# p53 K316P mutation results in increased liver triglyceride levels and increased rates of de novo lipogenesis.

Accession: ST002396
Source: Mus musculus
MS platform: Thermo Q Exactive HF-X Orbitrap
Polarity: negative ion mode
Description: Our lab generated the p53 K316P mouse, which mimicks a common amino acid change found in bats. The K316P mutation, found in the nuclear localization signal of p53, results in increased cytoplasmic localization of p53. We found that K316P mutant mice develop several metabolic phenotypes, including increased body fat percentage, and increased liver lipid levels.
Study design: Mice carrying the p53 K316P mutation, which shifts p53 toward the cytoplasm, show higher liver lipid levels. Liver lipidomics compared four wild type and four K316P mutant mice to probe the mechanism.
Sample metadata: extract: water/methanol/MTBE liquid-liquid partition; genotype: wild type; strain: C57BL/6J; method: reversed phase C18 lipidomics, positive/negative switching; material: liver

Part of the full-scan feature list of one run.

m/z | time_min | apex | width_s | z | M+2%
489.278 | 3.90 | 1.6e5 | 15 | - | -
408.992 | 3.90 | 1.1e5 | 29 | - | -
283.111 | 3.90 | 1.0e5 | 9 | - | -
404.998 | 3.90 | 9.6e4 | 38 | - | -
355.020 | 3.90 | 8.6e4 | 10 | - | -
370.994 | 3.90 | 7.8e4 | 21 | - | -
353.004 | 3.90 | 7.3e4 | 13 | - | -
352.985 | 3.90 | 7.2e4 | 11 | - | -
441.033 | 3.90 | 6.5e4 | 9 | - | -
621.284 | 3.92 | 1.9e5 | 17 | - | -
498.193 | 3.92 | 1.4e5 | 16 | - | -
399.007 | 3.92 | 1.3e5 | 22 | - | -
481.010 | 3.92 | 9.4e4 | 12 | - | -
501.036 | 3.92 | 8.4e4 | 22 | - | -
290.987 | 3.92 | 8.0e4 | 11 | - | -
276.991 | 3.92 | 6.5e4 | 19 | - | -
463.001 | 3.94 | 1.2e5 | 15 | - | -
435.007 | 3.94 | 1.1e5 | 26 | - | -
235.926 | 3.94 | 7.7e4 | 18 | - | -
1198.820 | 3.94 | 7.6e4 | 9 | - | -
344.997 | 3.96 | 8.7e4 | 13 | - | -
319.000 | 3.96 | 8.3e4 | 28 | - | -
425.004 | 3.96 | 7.8e4 | 24 | - | -
400.985 | 3.96 | 6.0e4 | 10 | - | -
845.075 | 3.98 | 1.2e5 | 43 | - | -
504.310 | 3.98 | 9.8e4 | 13 | - | -
437.005 | 3.98 | 9.0e4 | 29 | - | -
236.996 | 3.98 | 8.9e4 | 14 | - | -
283.001 | 3.98 | 8.7e4 | 26 | - | -
447.007 | 3.98 | 7.1e4 | 14 | - | -
307.000 | 4.00 | 8.0e4 | 36 | - | -
284.997 | 4.00 | 6.6e4 | 10 | - | -
466.331 | 4.02 | 1.9e5 | 18 | - | -
620.502 | 4.02 | 1.4e5 | 14 | - | -
1799.116 | 4.02 | 1.4e5 | 18 | - | -
464.998 | 4.02 | 9.8e4 | 27 | - | -
363.007 | 4.02 | 8.9e4 | 12 | - | -
296.997 | 4.02 | 8.3e4 | 6 | - | -
469.010 | 4.02 | 8.0e4 | 15 | - | -
354.981 | 4.02 | 7.8e4 | 6 | - | -
